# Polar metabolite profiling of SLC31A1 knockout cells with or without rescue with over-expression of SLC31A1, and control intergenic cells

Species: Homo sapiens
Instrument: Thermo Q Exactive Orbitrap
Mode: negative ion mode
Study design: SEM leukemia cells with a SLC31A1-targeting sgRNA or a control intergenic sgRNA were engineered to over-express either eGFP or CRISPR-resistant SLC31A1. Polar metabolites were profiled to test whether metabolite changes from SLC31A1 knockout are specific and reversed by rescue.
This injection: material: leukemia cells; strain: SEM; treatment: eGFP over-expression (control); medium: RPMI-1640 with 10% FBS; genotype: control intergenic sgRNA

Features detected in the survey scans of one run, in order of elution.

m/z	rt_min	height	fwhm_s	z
446.033	10.20	3.8e5	11	-
259.022	10.20	2.9e5	10	-
102.957	10.20	2.9e5	10	-
487.100	10.22	3.4e5	11	1
258.877	10.23	3.0e6	15	-
240.867	10.23	8.5e5	12	-
336.854	10.23	6.6e5	11	1
576.873	10.23	6.1e5	12	1
259.877	10.23	5.4e5	14	1
428.027	10.23	5.1e5	14	-
220.046	10.23	4.3e5	16	-
359.926	10.23	3.6e5	5	-
205.035	10.23	2.7e5	18	-
116.928	10.25	2.9e6	21	-
429.058	10.25	6.6e5	12	1
248.077	10.25	3.4e5	11	-
273.002	10.25	3.1e5	17	-
314.975	10.27	4.0e5	6	-
277.931	10.28	7.9e5	13	-
277.959	10.28	5.9e5	10	-
222.062	10.28	5.9e5	8	-
320.079	10.28	4.1e5	8	-
710.044	10.28	3.6e5	14	-
200.986	10.28	3.3e5	27	-
313.044	10.28	3.2e5	8	-
346.007	10.28	2.6e5	10	-
337.106	10.30	2.7e5	7	-
755.075	10.31	5.5e5	13	-
323.028	10.31	4.6e5	11	-
186.038	10.31	4.2e5	8	-
260.934	10.31	3.5e5	10	-
302.533	10.33	1.6e6	13	2
364.070	10.33	7.7e5	11	1
303.053	10.33	6.8e5	8	-
251.004	10.33	6.2e5	10	-
73.029	10.33	4.8e5	27	-
328.981	10.33	4.3e5	8	-
382.080	10.33	4.3e5	10	1
219.014	10.33	4.1e5	16	-
364.057	10.33	3.7e5	8	-
103.040	10.33	3.3e5	13	-
192.911	10.33	3.1e5	19	-
184.955	10.33	3.1e5	10	-
196.903	10.33	3.0e5	16	-
277.923	10.33	2.6e5	14	-
319.048	10.33	2.6e5	12	-
268.030	10.35	3.2e5	11	-
116.928	10.36	3.4e6	18	-
347.043	10.36	2.3e6	10	1
195.906	10.36	1.2e6	14	-
628.057	10.36	1.0e6	11	1
335.043	10.36	9.8e5	16	1
613.140	10.36	8.5e5	13	1
246.955	10.36	6.3e5	13	-
198.954	10.36	5.3e5	59	-
248.041	10.36	4.5e5	11	-
346.046	10.36	4.3e5	13	-
168.990	10.36	3.9e5	13	-
219.051	10.36	3.1e5	13	-
111.020	10.36	2.9e5	43	-
299.908	10.36	2.7e5	11	-
272.883	10.39	2.5e6	11	-
273.883	10.39	5.9e5	10	-
117.929	10.39	4.3e5	42	-
371.975	10.39	3.5e5	11	-
258.038	10.39	3.4e5	10	-
149.034	10.39	3.4e5	26	-
350.861	10.39	3.3e5	11	-
468.959	10.39	3.1e5	11	1
157.123	10.39	2.6e5	43	-
365.053	10.41	1.5e6	11	1
458.903	10.41	1.0e6	21	1
298.913	10.41	4.5e5	32	-
494.891	10.41	3.6e6	16	-
381.048	10.41	8.7e5	12	-
295.885	10.41	8.3e5	15	-
154.947	10.41	6.8e5	24	-
273.942	10.41	5.6e5	10	-
361.018	10.41	5.5e5	10	-
297.883	10.41	5.5e5	16	-
586.993	10.41	5.0e5	10	-
268.916	10.41	4.8e5	10	-
394.986	10.41	4.1e5	10	-
389.986	10.41	3.4e5	10	-
564.963	10.41	2.8e5	7	-
409.976	10.41	2.7e5	32	-
372.971	10.43	1.1e6	12	1
390.982	10.43	9.7e5	13	-
294.993	10.44	8.5e5	15	-
447.959	10.44	7.4e5	8	1
127.999	10.44	4.5e5	26	-
202.072	10.44	3.9e5	29	-
405.029	10.44	3.2e5	11	-
94.983	10.44	2.9e5	18	-
465.970	10.46	6.4e5	8	1
390.037	10.47	3.5e6	10	-
401.057	10.47	2.3e6	12	1
165.040	10.47	2.0e6	24	-
363.038	10.47	1.5e6	14	1
790.938	10.47	1.1e6	38	1
